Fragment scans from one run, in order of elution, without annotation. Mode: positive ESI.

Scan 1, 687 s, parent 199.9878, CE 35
- Strong [above 40% of base peak]: 158.8656
- Weak [below 10%]: 80.9297 81.9505 84.0866 93.1091 95.0372 98.0168 100.0262 108.1087 111.0161 112.0367 122.0664 157.0404 163.1474 164.1125 181.1181 182.1430 183.0843

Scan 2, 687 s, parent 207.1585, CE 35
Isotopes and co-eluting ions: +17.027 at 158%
- Strong [above 40% of base peak]: 132.9697 151.0196
- Medium [10-40%]: 88.9953 145.0907 189.0918
- Weak [below 10%]: 100.9385 107.0630 118.9389 122.9751 137.0824 149.0643 161.0512 163.0306 164.9866 165.8819 178.9935 183.8898 190.9727

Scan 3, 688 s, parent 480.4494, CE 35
- Strong [above 40% of base peak]: 433.8824 438.8595 477.7188
- Medium [10-40%]: 375.0287 433.2290 444.8764

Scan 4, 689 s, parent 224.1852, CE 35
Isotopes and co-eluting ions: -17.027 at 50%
- Strong [above 40% of base peak]: 182.9617 207.0121
- Medium [10-40%]: 208.0946
- Weak [below 10%]: 153.0984 164.8702 177.2182 177.9749 180.0708 200.7617 204.1259 205.9433 209.9454

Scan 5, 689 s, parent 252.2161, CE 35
- Strong [above 40% of base peak]: 207.1325
- Medium [10-40%]: 210.9137 233.9772
- Weak [below 10%]: 81.0246 88.9635 116.9105 128.9839 140.0313 150.8933 165.1461 176.0840 181.9783 189.0596 196.1644 209.0594 212.9417 216.2703 219.9584 229.0242 236.0085 236.9351

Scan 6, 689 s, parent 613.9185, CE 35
- Strong [above 40% of base peak]: 387.3867 595.5832
- Medium [10-40%]: 573.3302

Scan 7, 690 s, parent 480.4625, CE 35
- Strong [above 40% of base peak]: 416.0133 421.1558 439.0796 462.1113 463.2052
- Medium [10-40%]: 400.9964 408.1560 420.3789 434.0967 443.9574 454.4491 459.9089

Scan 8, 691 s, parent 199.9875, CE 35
- Strong [above 40% of base peak]: 158.8970
- Weak [below 10%]: 82.9989 84.0010 97.0458 98.0063 107.9973 111.1516 164.1738 181.1446 182.0543 183.0525

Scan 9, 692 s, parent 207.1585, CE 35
- Strong [above 40% of base peak]: 133.0920 150.9652
- Medium [10-40%]: 89.0163 145.0095 189.0549
- Weak [below 10%]: 100.8702 106.8901 119.1583 123.0263 161.0562 163.0937 164.8262 165.9704 178.8660 191.0959 191.8685

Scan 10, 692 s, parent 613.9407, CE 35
- Strong [above 40% of base peak]: 285.0855 359.2547 372.3251 568.1516 596.0782
- Medium [10-40%]: 358.0787 545.5192 551.6540 570.9722

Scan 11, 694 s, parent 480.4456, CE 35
- Strong [above 40% of base peak]: 422.0087 438.6607 444.3002 461.7521 463.1272
- Medium [10-40%]: 272.0818 362.1593 423.3318 434.0993 434.8294 435.9873 436.8979 451.9944 465.7687

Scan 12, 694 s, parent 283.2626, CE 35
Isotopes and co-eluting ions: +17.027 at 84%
- Strong [above 40% of base peak]: 247.2899 265.2397
- Medium [10-40%]: 94.9926 109.0720 121.0129 135.1142 149.0170 267.0729
- Weak [below 10%]: 97.0305 107.0993 111.0279 123.0612 151.1116 154.9099 163.1584 165.1138 177.1102 191.2332 213.1458 237.0587 241.2462 242.1010

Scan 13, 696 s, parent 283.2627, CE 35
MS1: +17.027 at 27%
- Strong [above 40% of base peak]: 247.2572 265.1818
- Medium [10-40%]: 94.9372 108.9301 135.0300 149.1492 267.1894
- Weak [below 10%]: 97.0814 107.0499 121.0711 122.9903 151.0437 163.1573 165.0054 177.1676 183.1886 185.1047 191.1514 213.2028 237.0721 241.2906 241.9270

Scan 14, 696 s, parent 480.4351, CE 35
- Strong [above 40% of base peak]: 338.0854 433.0530 461.9071 463.3436
- Medium [10-40%]: 318.9589 382.8921 391.8272 420.6785 433.7747 435.0128 443.9485 449.7993 464.4066

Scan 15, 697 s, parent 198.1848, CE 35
- Strong [above 40% of base peak]: 68.9303 80.8984 83.0149 93.0215 94.9292 97.0573 107.0824 110.9403 121.0604
- Medium [10-40%]: 70.9633 71.9252 78.9483 85.9849 100.0251 109.0735 114.0414 125.0558 127.9977 134.9771 156.1145 163.1217 180.1348

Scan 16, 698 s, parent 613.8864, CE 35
- Strong [above 40% of base peak]: 357.1747 569.1874 573.8005 597.5035
- Medium [10-40%]: 595.7165

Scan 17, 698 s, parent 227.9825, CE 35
- Strong [above 40% of base peak]: 186.9326
- Weak [below 10%]: 94.8781 112.0342 149.1552 191.2010 209.0633 210.0352 210.9546

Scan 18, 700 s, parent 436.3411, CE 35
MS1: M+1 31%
- Strong [above 40% of base peak]: 391.0141
- Weak [below 10%]: 149.0180 278.9392 394.7298

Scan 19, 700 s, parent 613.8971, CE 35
- Strong [above 40% of base peak]: 597.3853
- Medium [10-40%]: 355.3080 356.1089 356.8824 551.9355 568.2948 569.9930 595.4230

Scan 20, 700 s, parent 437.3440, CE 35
- Strong [above 40% of base peak]: 392.1185
- Weak [below 10%]: 149.1206 279.8284 346.9412 374.2465 377.1315 390.8138 395.0815 409.7993 413.4466 416.9415 419.1861 420.9969

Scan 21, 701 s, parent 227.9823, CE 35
- Strong [above 40% of base peak]: 186.9396
- Weak [below 10%]: 87.8963 108.9650 135.1051 164.9197 191.1996 192.1324 193.2413 209.2458 210.1469 211.1530

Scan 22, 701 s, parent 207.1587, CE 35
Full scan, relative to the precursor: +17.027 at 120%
- Strong [above 40% of base peak]: 132.9564 150.9740
- Medium [10-40%]: 89.0023 144.9540
- Weak [below 10%]: 100.9750 107.0457 119.0330 123.1232 136.9160 147.9090 161.0003 163.1994 165.0387 166.0170 178.8836 183.9008 189.1317 190.9969

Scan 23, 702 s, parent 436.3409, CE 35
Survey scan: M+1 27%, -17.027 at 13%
- Strong [above 40% of base peak]: 390.9774
- Weak [below 10%]: 148.9659 260.1614 417.9569

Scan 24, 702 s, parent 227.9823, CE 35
- Strong [above 40% of base peak]: 186.8755
- Weak [below 10%]: 94.9728 120.9975 135.0154 209.1407 210.0961

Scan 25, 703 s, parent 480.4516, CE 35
- Strong [above 40% of base peak]: 462.3575
- Medium [10-40%]: 237.8595 366.1782 366.9887 420.8241 433.7696 434.8544 439.7505 465.0333
- Weak [below 10%]: 444.8954

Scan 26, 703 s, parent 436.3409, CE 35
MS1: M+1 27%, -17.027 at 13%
- Strong [above 40% of base peak]: 392.0541
- Medium [10-40%]: 391.3049
- Weak [below 10%]: 148.8939 205.0666 259.9945 280.2420 339.0384 341.1465 360.8510 378.0086 392.7691 417.0699 418.8793

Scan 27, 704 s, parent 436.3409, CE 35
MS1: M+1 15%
- Strong [above 40% of base peak]: 390.9637
- Weak [below 10%]: 149.0472 260.2687 279.1494 364.1270

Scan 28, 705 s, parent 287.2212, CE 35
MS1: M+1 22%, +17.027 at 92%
- Strong [above 40% of base peak]: 174.8834 186.7963 222.9398 245.9608 269.2035
- Medium [10-40%]: 110.9545 157.0883 161.1168 171.2044 177.0957 189.1985 199.1769 202.9626 212.8141 225.1065 231.2897 241.0750 241.9052 245.1192 259.3008 270.0505 273.1654

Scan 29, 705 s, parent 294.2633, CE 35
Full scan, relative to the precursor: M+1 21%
- Strong [above 40% of base peak]: 249.0311
- Weak [below 10%]: 172.9981 252.9202 276.0274

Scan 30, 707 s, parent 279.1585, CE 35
- Strong [above 40% of base peak]: 204.8842
- Medium [10-40%]: 148.9810 237.7757 261.0912
- Weak [below 10%]: 95.0465 122.9320 166.9303 177.1165 201.0818 218.8571 219.9743 221.2105 223.1513 232.9650 235.1549 243.1226 250.9272

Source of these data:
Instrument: LTQ-FT (Thermo Fisher Scientific)
This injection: blank injection
Data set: LC-MS analysis of parsley
